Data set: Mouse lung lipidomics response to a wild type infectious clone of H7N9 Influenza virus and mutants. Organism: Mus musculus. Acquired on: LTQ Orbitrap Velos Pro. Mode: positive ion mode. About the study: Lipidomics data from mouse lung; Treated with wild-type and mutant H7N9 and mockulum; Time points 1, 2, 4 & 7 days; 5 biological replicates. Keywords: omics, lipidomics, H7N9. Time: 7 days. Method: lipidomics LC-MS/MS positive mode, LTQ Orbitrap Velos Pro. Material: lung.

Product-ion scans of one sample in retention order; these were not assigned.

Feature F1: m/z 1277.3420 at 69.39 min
355.0385 | 100%
429.0364 | 79%
280.9963 | 55%
356.1507 | 49%
430.0747 | 42%
504.2277 | 37%
503.1164 | 35%
431.0919 | 33%
357.0630 | 33%
505.1719 | 32%
341.0689 | 30%
282.0478 | 17%
1245.1771 | 14%
327.0462 | 13%

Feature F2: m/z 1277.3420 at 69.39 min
355.0253 | 100%
429.0929 | 97%
430.0587 | 54%
281.0068 | 47%
503.0811 | 45%
356.0415 | 43%
504.1208 | 39%
340.9473 | 34%
1244.3628 | 16%
326.9581 | 16%
325.0471 | 15%
342.0870 | 15%
282.0795 | 11%
1022.2705 | 11%

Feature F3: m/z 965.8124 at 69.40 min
948.9785 | 100%
604.5969 | 38%
947.9969 | 35%
930.9291 | 26%
620.6842 | 19%
603.5615 | 14%
666.9557 | 14%
602.6796 | 11%
683.6626 | 10%
669.7806 | 8%
929.9996 | 8%
665.6766 | 7%
709.7438 | 7%
905.9417 | 7%

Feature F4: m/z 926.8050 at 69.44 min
909.8663 | 100%
627.5601 | 13%
626.5801 | 10%
629.6053 | 9%
602.5903 | 8%
603.5967 | 8%
628.5840 | 7%
891.8488 | 7%
580.5767 | 4%
579.5425 | 4%
601.5395 | 4%
625.4471 | 2%
908.8743 | 2%
600.6131 | 2%

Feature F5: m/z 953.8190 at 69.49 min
671.6052 | 100%
625.6124 | 80%
669.5813 | 21%
649.6106 | 15%
697.6145 | 14%
673.6107 | 12%
936.9484 | 11%
351.2647 | 9%
603.6423 | 7%
621.6451 | 6%
645.5669 | 5%
331.3138 | 5%
623.6884 | 3%
936.1371 | 3%

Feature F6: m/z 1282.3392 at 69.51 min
431.1066 | 100%
357.0327 | 96%
356.1620 | 78%
358.0638 | 74%
430.1490 | 61%
507.2098 | 59%
355.1541 | 54%
505.1466 | 50%
281.0797 | 45%
506.1934 | 40%
432.1644 | 36%
283.1179 | 32%
429.2060 | 31%
282.0778 | 28%

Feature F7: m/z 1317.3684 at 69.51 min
1161.1239 | 100%
1300.4980 | 96%
1169.6949 | 78%
1179.3007 | 77%
1132.3833 | 71%
1247.1315 | 67%
1301.7135 | 65%
1246.5264 | 61%
1167.1842 | 59%
705.5504 | 56%
1064.3186 | 55%
821.9321 | 48%
684.6918 | 40%
681.7551 | 38%

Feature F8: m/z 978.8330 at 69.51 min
694.4866 | 100%
650.5202 | 74%
674.5199 | 64%
673.5113 | 35%
131.0841 | 34%
693.4788 | 32%
649.5103 | 32%
849.1210 | 30%
252.1394 | 27%
854.9288 | 26%
646.1875 | 26%
143.9281 | 26%
337.1746 | 25%
326.2580 | 25%

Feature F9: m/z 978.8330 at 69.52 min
961.9818 | 100%
650.6426 | 32%
694.5664 | 30%
632.7897 | 28%
674.6934 | 27%
631.7207 | 27%
649.5773 | 24%
655.7507 | 20%
961.0559 | 18%
656.6885 | 18%
673.6789 | 17%
657.6138 | 16%
630.7402 | 14%
654.6342 | 12%

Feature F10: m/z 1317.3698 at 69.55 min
1317.3613 | 100%
1298.6654 | 41%
1300.3497 | 35%
1226.0767 | 27%
1289.5165 | 25%
1055.0337 | 25%
1252.3423 | 23%
1066.2074 | 20%
1150.5173 | 19%
1270.0588 | 19%
881.7716 | 18%
1051.8970 | 17%
307.3813 | 17%
978.2814 | 16%

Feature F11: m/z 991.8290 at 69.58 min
975.0016 | 100%
974.1226 | 99%
663.6606 | 54%
931.9095 | 29%
973.5123 | 23%
957.0138 | 20%
947.0201 | 19%
691.5387 | 19%
933.8571 | 18%
929.8575 | 18%
956.0623 | 14%
767.9487 | 13%
604.6674 | 13%
721.7168 | 12%

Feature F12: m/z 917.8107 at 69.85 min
618.5594 | 100%
617.6694 | 47%
900.8885 | 42%
882.9336 | 33%
602.6005 | 31%
900.1281 | 25%
620.6344 | 25%
604.6528 | 23%
603.6041 | 21%
635.7017 | 21%
637.7295 | 21%
661.6677 | 16%
576.6193 | 15%
577.5594 | 15%

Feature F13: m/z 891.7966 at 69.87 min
618.5748 | 100%
592.6122 | 99%
874.9510 | 75%
591.6276 | 72%
856.9443 | 52%
617.5776 | 50%
873.8226 | 39%
594.6655 | 37%
620.6962 | 34%
872.9600 | 27%
577.5670 | 26%
578.6238 | 25%
593.5740 | 23%
619.5739 | 23%

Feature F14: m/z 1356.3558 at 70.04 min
1210.9685 | 100%
1338.7861 | 41%
1004.8329 | 39%
1296.3236 | 37%
431.0195 | 27%
441.2762 | 26%
797.9368 | 26%
432.2758 | 20%
433.0172 | 14%
1323.3434 | 12%

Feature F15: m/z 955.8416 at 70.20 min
955.8523 | 100%
938.9310 | 21%
671.5830 | 16%
627.5931 | 13%
673.6012 | 11%
649.6108 | 4%
938.2109 | 3%
651.6149 | 3%
625.6249 | 3%
656.6370 | 2%
657.6459 | 2%
920.8721 | 2%
699.6689 | 2%
605.6843 | 2%

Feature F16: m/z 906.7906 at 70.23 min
623.6810 | 100%
625.6794 | 74%
624.6729 | 36%
621.6713 | 29%
626.6405 | 26%
649.6636 | 17%
622.6879 | 12%
599.6625 | 11%
603.7026 | 7%
601.6716 | 7%
650.6388 | 7%
627.6542 | 5%
600.7561 | 4%
602.6975 | 3%

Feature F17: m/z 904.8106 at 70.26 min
887.9045 | 100%
604.6138 | 38%
605.6116 | 36%
603.6273 | 34%
606.6093 | 23%
623.5823 | 20%
625.5977 | 19%
602.6345 | 17%
607.6067 | 12%
621.6021 | 11%
869.8051 | 10%
601.6226 | 10%
649.6807 | 9%
886.9607 | 7%

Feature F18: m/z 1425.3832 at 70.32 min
355.1561 | 100%
341.0339 | 37%
429.0566 | 31%
1121.9954 | 24%
1240.6365 | 24%
1338.3705 | 24%
505.2905 | 19%
1408.3840 | 17%
1174.3374 | 17%
1289.0558 | 13%
1392.4136 | 13%
342.0546 | 11%
430.0424 | 11%
1379.5811 | 10%

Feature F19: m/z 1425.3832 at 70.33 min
429.1661 | 100%
355.0746 | 65%
356.1501 | 29%
1407.6249 | 27%
430.0463 | 27%
341.0479 | 23%
504.2518 | 21%
337.1030 | 17%
503.2205 | 15%
1361.4349 | 14%
1369.6736 | 12%
872.9882 | 12%
577.2372 | 11%
326.0605 | 10%

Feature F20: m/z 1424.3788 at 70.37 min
429.2666 | 100%
355.1378 | 38%
1322.4661 | 29%
801.7301 | 23%
325.0605 | 22%
1248.2581 | 21%
1274.1588 | 18%
851.4777 | 18%
1364.4156 | 16%
1172.0902 | 15%
1189.1876 | 11%
771.9518 | 10%
577.2531 | 10%
369.1787 | 9%

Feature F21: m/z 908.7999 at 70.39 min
891.8608 | 100%
561.5723 | 25%
579.5839 | 20%
587.5811 | 20%
651.6643 | 19%
611.6005 | 15%
623.5634 | 13%
580.5851 | 13%
624.5983 | 10%
311.2047 | 10%
891.0188 | 9%
652.6233 | 8%
649.5837 | 8%
625.6047 | 7%

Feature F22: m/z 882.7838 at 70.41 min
184.0723 | 100%
600.5020 | 85%
264.2661 | 60%
599.5038 | 42%
578.5159 | 32%
468.3288 | 32%
310.8759 | 30%
357.0281 | 29%
683.2884 | 29%
325.1589 | 25%
658.1006 | 25%
305.9890 | 24%
115.9569 | 24%
213.7563 | 24%

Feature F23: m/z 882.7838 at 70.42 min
865.9324 | 100%
561.5906 | 66%
599.6138 | 20%
625.6031 | 17%
585.6227 | 13%
865.2756 | 13%
600.7150 | 12%
535.6017 | 12%
563.6547 | 8%
624.6045 | 8%
623.5922 | 7%
626.6732 | 7%
601.6321 | 6%
609.6367 | 6%

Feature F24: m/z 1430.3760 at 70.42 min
429.3463 | 100%
430.2929 | 99%
504.2747 | 84%
356.0870 | 60%
819.7107 | 53%
1172.4615 | 45%
433.2283 | 32%
1412.9720 | 31%
341.0143 | 17%
432.2850 | 14%
1397.4088 | 12%

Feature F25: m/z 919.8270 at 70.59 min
637.6047 | 100%
620.5950 | 83%
901.8234 | 72%
902.9353 | 57%
639.5839 | 52%
619.5829 | 38%
623.6606 | 37%
603.6782 | 36%
604.6245 | 26%
663.6483 | 21%
578.7921 | 20%
617.8430 | 18%
577.5853 | 17%
618.6429 | 15%

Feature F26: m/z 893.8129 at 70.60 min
620.6191 | 100%
594.5723 | 69%
578.6018 | 63%
875.9154 | 50%
619.6041 | 49%
593.6345 | 43%
577.6840 | 29%
611.5830 | 28%
553.5456 | 23%
876.8074 | 22%
623.6740 | 20%
858.7996 | 19%
613.6160 | 19%
592.6996 | 16%

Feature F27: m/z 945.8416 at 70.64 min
927.9226 | 100%
604.6115 | 86%
578.6902 | 85%
689.6884 | 83%
928.8477 | 77%
663.7394 | 73%
577.6085 | 53%
617.7201 | 40%
603.6753 | 39%
600.8494 | 28%
910.8242 | 25%
618.6583 | 24%
630.6752 | 23%
661.7386 | 21%

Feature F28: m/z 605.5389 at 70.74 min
265.3225 | 100%
266.2839 | 83%
247.2839 | 28%
530.5978 | 24%
340.3238 | 22%
248.2849 | 22%
339.3374 | 17%
267.2806 | 16%
322.3504 | 16%
321.3421 | 16%
135.1393 | 13%
149.1656 | 10%
341.3489 | 9%
531.5797 | 9%

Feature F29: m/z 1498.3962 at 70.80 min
429.1779 | 100%
503.2220 | 53%
355.1270 | 44%
341.0547 | 34%
1480.4727 | 14%
1382.5782 | 11%
415.3323 | 11%
864.1865 | 10%
1435.0829 | 10%
356.6711 | 9%
1398.4020 | 7%
577.3911 | 7%
1120.1887 | 7%
1412.3312 | 7%

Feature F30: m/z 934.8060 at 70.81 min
619.5940 | 100%
652.7032 | 70%
635.5701 | 68%
917.9258 | 56%
624.6588 | 42%
617.5806 | 35%
654.6710 | 30%
899.8271 | 27%
651.6355 | 23%
916.9490 | 18%
601.6244 | 17%
623.5397 | 17%
626.6958 | 16%
633.6919 | 13%

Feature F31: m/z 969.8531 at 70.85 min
952.9486 | 100%
688.7645 | 52%
953.8931 | 45%
603.6359 | 40%
605.6556 | 30%
686.7609 | 18%
350.3006 | 15%
629.5533 | 12%
625.5676 | 10%
690.8309 | 10%
673.6268 | 9%
649.5076 | 9%
936.0345 | 9%
935.0837 | 8%

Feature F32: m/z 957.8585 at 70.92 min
940.9374 | 100%
657.6422 | 16%
658.6328 | 14%
659.6603 | 8%
656.6797 | 7%
660.6509 | 7%
673.6455 | 6%
603.5859 | 5%
939.9985 | 5%
604.6923 | 5%
922.9244 | 5%
602.5965 | 4%
630.6650 | 4%
601.5995 | 4%

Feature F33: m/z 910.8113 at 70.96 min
627.5922 | 100%
626.5900 | 86%
625.5756 | 82%
628.6102 | 48%
624.5920 | 40%
629.5891 | 37%
893.8961 | 29%
892.9387 | 15%
623.5668 | 12%
630.6262 | 9%
605.6815 | 7%
595.6642 | 7%
606.7076 | 7%
603.6810 | 7%

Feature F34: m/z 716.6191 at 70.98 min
698.7173 | 100%
699.5859 | 49%
370.3497 | 40%
371.3716 | 30%
575.6929 | 22%
369.3629 | 20%
656.5769 | 18%
658.5516 | 15%
697.7708 | 13%
586.5934 | 10%
681.9054 | 8%
659.7090 | 8%
503.2400 | 7%
653.5427 | 6%

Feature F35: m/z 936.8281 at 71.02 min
919.9329 | 100%
652.6616 | 95%
919.1101 | 73%
651.6328 | 56%
654.5619 | 56%
607.6456 | 47%
608.6680 | 41%
311.2950 | 39%
653.6149 | 33%
606.6589 | 26%
624.7749 | 25%
605.7046 | 23%
680.6746 | 22%
312.3728 | 21%

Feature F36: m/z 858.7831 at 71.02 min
601.5818 | 100%
841.8464 | 58%
537.5820 | 52%
840.7078 | 27%
602.6320 | 26%
575.5612 | 18%
240.2841 | 10%
585.5361 | 9%
603.6031 | 8%
600.6476 | 8%
577.6680 | 4%
599.6361 | 4%
563.5839 | 3%
717.8170 | 3%

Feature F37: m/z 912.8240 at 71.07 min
627.5992 | 100%
628.6041 | 69%
894.8906 | 64%
893.9171 | 47%
629.5991 | 32%
655.6097 | 28%
630.5967 | 24%
656.6561 | 22%
599.5591 | 18%
579.6216 | 16%
315.2621 | 13%
580.6130 | 12%
600.5587 | 12%
553.5538 | 11%

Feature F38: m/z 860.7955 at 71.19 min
843.8860 | 100%
587.6096 | 63%
563.6414 | 35%
561.5743 | 30%
842.7887 | 17%
603.6128 | 16%
538.6500 | 12%
575.5735 | 11%
601.6327 | 11%
589.6836 | 11%
604.5714 | 9%
578.5255 | 7%
539.5651 | 7%
577.6757 | 7%

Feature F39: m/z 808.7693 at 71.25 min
184.0722 | 100%
262.2530 | 10%
100.1117 | 9%
264.2658 | 8%
185.0766 | 6%
557.3514 | 6%
146.9810 | 5%
309.1174 | 5%
265.3107 | 4%
456.6883 | 4%
386.9485 | 4%
397.6594 | 4%
706.7148 | 4%
347.3759 | 4%

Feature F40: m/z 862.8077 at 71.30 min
845.8892 | 100%
606.6487 | 46%
580.6229 | 46%
589.5961 | 43%
563.6437 | 42%
578.5914 | 37%
577.6782 | 35%
565.6937 | 29%
588.6215 | 21%
564.6375 | 20%
579.6304 | 19%
605.6830 | 17%
561.6059 | 15%
575.5867 | 13%

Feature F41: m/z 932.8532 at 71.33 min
633.6553 | 100%
632.6484 | 75%
915.9265 | 62%
604.6239 | 53%
605.6405 | 51%
631.7767 | 27%
603.6349 | 17%
898.0060 | 4%
634.5802 | 4%
915.0221 | 3%
606.6768 | 2%

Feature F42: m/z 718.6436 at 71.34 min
700.7225 | 100%
577.6569 | 80%
184.0025 | 76%
701.8472 | 25%
369.4227 | 22%
699.7971 | 17%
683.6456 | 16%
658.7384 | 15%
660.0128 | 14%
619.7142 | 9%
433.3237 | 9%
370.3965 | 9%
682.6603 | 9%
634.7362 | 8%

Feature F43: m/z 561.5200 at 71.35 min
543.4896 | 100%
305.3347 | 58%
281.2934 | 55%
307.3342 | 54%
263.2788 | 45%
319.2321 | 38%
289.3065 | 32%
245.2148 | 32%
321.2361 | 28%
155.1384 | 21%
225.2706 | 18%
149.1266 | 14%
121.0658 | 14%
279.3268 | 14%

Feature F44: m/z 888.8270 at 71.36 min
603.6232 | 100%
604.6002 | 91%
606.5986 | 54%
605.5845 | 32%
870.8522 | 30%
631.6002 | 26%
632.6848 | 22%
869.8604 | 14%
529.5353 | 12%
530.5280 | 8%
341.2898 | 6%
589.5981 | 5%
547.6005 | 5%
871.8396 | 5%

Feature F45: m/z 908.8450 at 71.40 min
607.6382 | 100%
608.6169 | 93%
606.6000 | 85%
609.6111 | 67%
605.6182 | 40%
627.5948 | 33%
892.0911 | 26%
625.6049 | 22%
604.5822 | 16%
891.4822 | 12%
634.7271 | 8%
580.6985 | 7%
635.7751 | 7%
579.7010 | 6%

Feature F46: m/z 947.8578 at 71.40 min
930.9088 | 100%
620.6882 | 60%
929.9954 | 56%
648.6274 | 49%
632.6737 | 35%
647.6367 | 33%
602.6785 | 32%
601.6821 | 29%
913.0804 | 25%
579.4860 | 15%
606.7806 | 15%
603.6458 | 15%
650.7225 | 14%
665.6868 | 14%

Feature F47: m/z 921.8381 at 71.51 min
622.2711 | 100%
905.0264 | 99%
620.6604 | 84%
904.1544 | 79%
619.6719 | 69%
639.6534 | 62%
576.6541 | 47%
606.6012 | 46%
886.7650 | 44%
648.6360 | 34%
605.6565 | 32%
583.4954 | 30%
601.6466 | 26%
625.7395 | 22%

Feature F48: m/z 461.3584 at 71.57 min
289.1010 | 100%
303.2031 | 73%
141.0725 | 69%
155.1321 | 49%
307.1758 | 41%
99.0746 | 32%
321.2229 | 31%
85.0876 | 28%
443.3653 | 26%
148.9862 | 13%
444.3750 | 5%
442.4141 | 5%
405.2808 | 4%
387.2861 | 3%

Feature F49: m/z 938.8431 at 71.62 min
921.9756 | 100%
920.9332 | 81%
656.7560 | 51%
655.6121 | 49%
654.6620 | 40%
636.7532 | 31%
653.6246 | 30%
637.6434 | 29%
627.6652 | 28%
622.6888 | 25%
626.6111 | 24%
623.7909 | 23%
619.7506 | 18%
635.6683 | 18%

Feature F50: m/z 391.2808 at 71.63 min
279.0955 | 100%
148.9343 | 92%
113.0648 | 32%
166.9675 | 22%
260.9824 | 19%
373.2731 | 12%
233.0573 | 2%

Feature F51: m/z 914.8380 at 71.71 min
629.6367 | 100%
630.6492 | 77%
897.9288 | 59%
896.9266 | 58%
601.6182 | 56%
602.6084 | 43%
631.6411 | 36%
895.9377 | 31%
632.6600 | 29%
657.6760 | 21%
555.6192 | 15%
658.6620 | 14%
603.7181 | 14%
573.5989 | 12%

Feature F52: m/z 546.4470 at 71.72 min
447.3161 | 100%
529.4033 | 37%
528.4878 | 30%
527.5227 | 7%
483.3760 | 4%
510.5392 | 4%
511.4717 | 4%
156.1318 | 3%
501.4903 | 3%
488.3767 | 3%
487.5242 | 3%
169.0858 | 3%
433.4118 | 3%
486.4444 | 2%

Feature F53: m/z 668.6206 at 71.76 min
370.3750 | 100%
371.3858 | 77%
369.3713 | 35%
650.5944 | 20%
651.7057 | 12%
283.2020 | 4%
623.5029 | 4%
605.6331 | 4%
612.6479 | 3%
610.4503 | 3%
594.4233 | 3%
633.5121 | 2%
608.6429 | 2%

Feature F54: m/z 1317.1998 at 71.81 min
1299.5178 | 100%
1298.7788 | 31%
1170.9873 | 26%
1300.4524 | 23%
1228.6154 | 18%
1280.5736 | 17%
1211.4873 | 17%
1051.2075 | 15%
1260.3862 | 14%
1281.8866 | 12%
914.8672 | 12%
969.6348 | 11%
1231.1520 | 11%
619.6486 | 11%

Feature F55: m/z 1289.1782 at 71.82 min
1271.4423 | 100%
1272.5210 | 22%
695.7902 | 19%
1270.6893 | 16%
486.7662 | 15%
1159.0121 | 13%
1245.5074 | 13%
1187.6136 | 12%
1246.4249 | 12%
1231.4556 | 12%
1250.5515 | 11%
755.0990 | 11%
904.9878 | 11%
1259.3823 | 11%

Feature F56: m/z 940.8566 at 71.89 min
656.6821 | 100%
922.9313 | 97%
655.6340 | 47%
315.2637 | 41%
608.6393 | 40%
607.6490 | 36%
923.9517 | 27%
684.7239 | 24%
316.3470 | 22%
371.3751 | 17%
600.6780 | 17%
341.3655 | 12%
599.6890 | 10%
372.3828 | 10%

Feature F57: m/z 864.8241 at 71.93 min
563.6705 | 100%
591.6311 | 65%
847.8993 | 64%
565.6125 | 51%
564.5929 | 43%
577.5851 | 31%
537.6036 | 25%
590.6691 | 23%
551.6948 | 13%
847.0481 | 11%
579.6274 | 11%
578.6990 | 10%
589.6597 | 9%
605.7231 | 6%

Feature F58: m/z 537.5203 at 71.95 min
281.2227 | 100%
520.2516 | 92%
519.5997 | 49%
504.1572 | 44%
225.2091 | 32%
297.2672 | 28%
239.1798 | 22%
263.2928 | 22%
155.0939 | 19%
282.1559 | 16%
141.1368 | 15%
169.1576 | 13%
127.1648 | 11%
183.2223 | 9%

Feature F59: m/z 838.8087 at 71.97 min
565.5677 | 100%
821.8390 | 84%
564.6112 | 54%
779.6852 | 44%
653.5342 | 38%
537.5023 | 31%
538.5530 | 27%
539.5565 | 26%
820.8252 | 20%
563.5830 | 18%
551.5160 | 15%
791.6792 | 14%
579.6127 | 11%
778.6891 | 11%

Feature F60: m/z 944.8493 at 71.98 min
927.9543 | 100%
645.6677 | 96%
647.6858 | 65%
601.5901 | 57%
617.6382 | 30%
631.6500 | 28%
629.6396 | 26%
603.6157 | 22%
643.6470 | 18%
671.6786 | 15%
619.6157 | 12%
909.8706 | 12%
575.5681 | 11%
927.3256 | 7%

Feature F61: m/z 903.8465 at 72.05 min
604.6375 | 100%
603.6278 | 45%
886.8987 | 32%
602.6360 | 22%
606.6316 | 12%
601.5959 | 9%
605.6361 | 9%
868.9883 | 4%
630.7236 | 2%
885.9750 | 2%

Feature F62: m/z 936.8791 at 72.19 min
635.6290 | 100%
636.6630 | 61%
634.6698 | 59%
919.9441 | 55%
607.6128 | 55%
637.6624 | 50%
608.6462 | 50%
633.7083 | 34%
606.5811 | 31%
609.6213 | 20%
605.7051 | 19%
918.9594 | 16%
663.7092 | 13%
632.6948 | 13%

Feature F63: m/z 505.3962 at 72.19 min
487.5225 | 100%
488.3458 | 21%
445.3958 | 16%
460.4156 | 16%
447.5040 | 15%
469.5247 | 12%
496.8512 | 9%
459.4801 | 8%
417.1961 | 8%
429.4539 | 7%
283.1362 | 7%
463.4215 | 6%
431.2177 | 6%
446.6628 | 5%

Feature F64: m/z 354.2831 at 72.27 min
103.0672 | 100%
175.0458 | 66%
337.2257 | 32%
336.4008 | 8%

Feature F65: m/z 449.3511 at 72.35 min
291.1428 | 100%
290.1266 | 84%
141.0582 | 82%
431.3924 | 76%
142.0655 | 63%
289.1259 | 37%
309.1745 | 37%
308.2012 | 28%
99.0749 | 20%
100.0519 | 13%
389.2747 | 12%
143.1836 | 11%
307.1409 | 10%
148.9482 | 9%

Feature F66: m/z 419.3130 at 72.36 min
275.0904 | 100%
127.0358 | 57%
293.1764 | 30%
401.3414 | 16%
85.1025 | 16%
148.9949 | 13%
261.1022 | 9%
289.0860 | 9%
141.0728 | 6%
363.2093 | 4%
113.0729 | 4%
307.1727 | 3%
377.2027 | 3%
402.2169 | 3%

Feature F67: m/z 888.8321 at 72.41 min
589.6205 | 100%
871.8888 | 98%
603.6210 | 83%
870.9572 | 65%
631.7319 | 46%
605.7343 | 42%
601.6091 | 41%
591.6667 | 36%
615.7026 | 33%
853.9843 | 26%
575.6237 | 23%
828.8838 | 21%
604.6046 | 15%
870.3225 | 14%

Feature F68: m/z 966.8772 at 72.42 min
948.8391 | 100%
949.8859 | 84%
930.9985 | 11%
626.6704 | 11%
906.9763 | 10%
909.1317 | 9%
684.7400 | 7%
922.2289 | 7%
710.8405 | 7%
878.6235 | 6%
711.7897 | 6%
623.5418 | 6%
931.9626 | 5%
685.6741 | 5%

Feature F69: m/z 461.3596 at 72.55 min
289.1313 | 100%
303.2466 | 80%
141.0935 | 77%
155.0930 | 52%
307.1645 | 44%
321.1847 | 34%
99.1007 | 32%
85.0959 | 26%
443.3443 | 22%
148.9773 | 10%
113.1143 | 5%
404.9874 | 4%
444.2814 | 4%
387.3168 | 3%

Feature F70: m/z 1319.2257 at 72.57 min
1302.4240 | 100%
1260.4696 | 17%
1303.5841 | 15%
1284.3391 | 13%
1232.0433 | 12%
1208.5425 | 10%
1206.6510 | 9%
1193.5966 | 8%
708.5474 | 7%
1235.0507 | 7%
1247.4875 | 7%
1277.4373 | 6%
1256.9125 | 6%
893.1123 | 6%

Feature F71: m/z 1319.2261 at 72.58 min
1301.5712 | 100%
1300.7864 | 44%
1259.3357 | 24%
1231.9399 | 12%
1006.9719 | 10%
1261.5198 | 10%
1246.3337 | 8%
1187.3330 | 8%
1178.2771 | 8%
365.3185 | 7%
1276.4698 | 7%
1229.2390 | 6%
1243.3739 | 6%
1283.2954 | 6%

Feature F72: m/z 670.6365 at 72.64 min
652.5388 | 100%
370.3395 | 70%
653.6555 | 60%
371.3463 | 28%
369.4065 | 23%
607.5181 | 20%
612.4576 | 20%
634.6138 | 13%
624.6036 | 11%
589.5516 | 10%
625.5619 | 10%
482.2988 | 10%
553.5573 | 9%
446.4028 | 8%

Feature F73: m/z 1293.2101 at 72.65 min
1275.5690 | 100%
1257.3547 | 32%
1233.4635 | 32%
1274.8273 | 23%
1042.0005 | 20%
1082.0411 | 19%
1195.5354 | 16%
1264.2057 | 15%
827.0614 | 14%
1107.3000 | 14%
1085.0409 | 14%
622.3567 | 13%
964.0713 | 13%
1238.2080 | 12%

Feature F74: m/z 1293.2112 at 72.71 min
1277.4415 | 100%
1043.0125 | 48%
1044.0126 | 42%
1041.9061 | 27%
1191.2371 | 25%
685.4135 | 16%
1278.4464 | 16%
856.8832 | 15%
1083.0734 | 14%
1098.9703 | 14%
1093.0909 | 12%
1242.4979 | 12%
1259.2334 | 12%
1245.5725 | 12%

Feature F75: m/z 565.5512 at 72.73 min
547.5378 | 100%
281.3103 | 70%
371.1603 | 47%
548.6000 | 46%
225.2133 | 28%
169.1674 | 27%
155.0691 | 25%
325.3116 | 24%
239.2843 | 21%
127.0677 | 21%
505.3443 | 21%
263.3032 | 20%
197.2157 | 19%
183.1538 | 19%

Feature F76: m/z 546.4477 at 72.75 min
447.3477 | 100%
529.4423 | 40%
528.5157 | 30%
527.4812 | 8%
511.4538 | 5%
488.2715 | 4%
483.4677 | 4%
429.3865 | 2%
510.4918 | 2%
487.3637 | 2%
123.0652 | 2%
501.1945 | 2%

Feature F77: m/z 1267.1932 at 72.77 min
1249.2382 | 100%
662.8074 | 19%
1222.4497 | 18%
1250.4873 | 18%
1179.4779 | 16%
1172.1517 | 16%
881.9640 | 15%
1202.8949 | 14%
640.6350 | 13%
1070.5737 | 12%
1213.3259 | 11%
1232.2140 | 10%
911.2257 | 10%
1147.2410 | 9%

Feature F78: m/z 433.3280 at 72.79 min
275.1093 | 100%
289.1653 | 92%
141.1130 | 59%
127.0880 | 58%
320.9275 | 33%
293.1906 | 27%
322.9628 | 25%
307.2219 | 22%
149.0193 | 18%
99.0740 | 17%
415.4144 | 13%
319.0182 | 4%
275.7838 | 4%
288.0710 | 4%

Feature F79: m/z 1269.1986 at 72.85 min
1251.3239 | 100%
1209.2158 | 19%
1234.5295 | 18%
1233.1577 | 12%
1099.1248 | 12%
1206.4189 | 12%
1224.0283 | 10%
1188.3347 | 8%
1178.3884 | 8%
864.2285 | 7%
348.3226 | 7%
864.9941 | 7%
511.2730 | 6%
969.8412 | 6%

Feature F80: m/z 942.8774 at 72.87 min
925.0089 | 100%
925.8540 | 33%
882.9447 | 17%
907.1943 | 13%
614.7562 | 10%
660.7660 | 9%
657.4575 | 9%
659.6202 | 9%
908.0100 | 8%
658.6423 | 8%
630.7103 | 7%
911.2401 | 6%
898.1110 | 5%
884.9041 | 5%

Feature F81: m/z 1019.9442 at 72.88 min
689.6226 | 100%
95.0854 | 99%
369.3499 | 91%
737.6947 | 72%
697.6647 | 69%
121.1010 | 58%
123.1153 | 56%
577.5449 | 46%
611.4752 | 46%
175.1487 | 45%
193.1937 | 44%
750.3487 | 39%
363.3158 | 38%
656.5701 | 38%

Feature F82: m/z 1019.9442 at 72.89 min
1001.9995 | 100%
369.3798 | 73%
737.8635 | 53%
651.6851 | 49%
649.7481 | 22%
731.8107 | 20%
689.7925 | 20%
735.7739 | 19%
736.7015 | 19%
734.5740 | 18%
1003.0732 | 18%
697.8567 | 17%
703.8083 | 13%
959.9468 | 11%

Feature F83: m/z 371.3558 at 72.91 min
195.0347 | 100%
371.3566 | 42%
116.9674 | 15%
329.0056 | 10%
310.9951 | 8%
268.9482 | 7%
353.0417 | 3%
159.0140 | 2%
192.8963 | 2%
118.9830 | 2%

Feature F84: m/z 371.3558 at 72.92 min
329.0447 | 100%
355.0828 | 41%
244.2605 | 30%
259.2138 | 26%
353.2315 | 23%
195.0331 | 21%
258.3252 | 19%
260.3077 | 19%
288.3047 | 16%
161.1357 | 16%
245.1927 | 15%
204.1854 | 14%
234.1971 | 14%
216.1817 | 14%

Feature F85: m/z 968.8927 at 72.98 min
951.0891 | 100%
952.0709 | 47%
623.5958 | 36%
686.7389 | 12%
600.7407 | 10%
711.7671 | 10%
669.6465 | 8%
909.0417 | 8%
250.2583 | 7%
712.9208 | 7%
647.5576 | 7%
627.7283 | 6%
684.7135 | 6%
710.7560 | 6%

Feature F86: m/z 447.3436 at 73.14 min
289.0963 | 100%
141.0556 | 66%
307.1527 | 33%
85.0992 | 18%
99.0869 | 16%
148.9652 | 6%

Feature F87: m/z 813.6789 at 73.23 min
184.0497 | 100%
795.8335 | 43%
628.6943 | 17%
795.0229 | 6%
753.7858 | 4%
796.6448 | 3%
777.8754 | 3%
627.6073 | 3%
768.0323 | 2%

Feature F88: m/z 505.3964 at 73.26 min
487.4667 | 100%
488.4638 | 16%
497.0923 | 14%
445.5442 | 13%
469.4456 | 11%
417.3261 | 9%
460.4458 | 8%
283.1598 | 8%
447.5386 | 7%
446.3231 | 6%
470.3691 | 6%
281.3266 | 5%
471.5370 | 5%
449.7262 | 5%

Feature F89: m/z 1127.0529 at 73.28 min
1110.1636 | 100%
1109.1968 | 48%
1108.2841 | 18%
1067.0154 | 8%
1082.2617 | 8%
645.5691 | 6%
1091.0640 | 6%
817.9036 | 6%
421.4590 | 5%
483.5405 | 5%
599.7583 | 5%
886.0166 | 5%
257.3161 | 5%
327.3082 | 5%

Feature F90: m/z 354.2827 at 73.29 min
103.0695 | 100%
175.0968 | 71%
337.2905 | 31%

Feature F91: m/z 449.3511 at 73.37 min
290.1821 | 100%
291.1572 | 96%
141.1012 | 80%
431.3798 | 74%
142.0895 | 61%
289.0726 | 42%
309.1709 | 33%
308.1678 | 28%
143.0939 | 18%
100.1257 | 13%
389.3600 | 13%
432.3507 | 12%
307.1897 | 10%
433.2147 | 9%
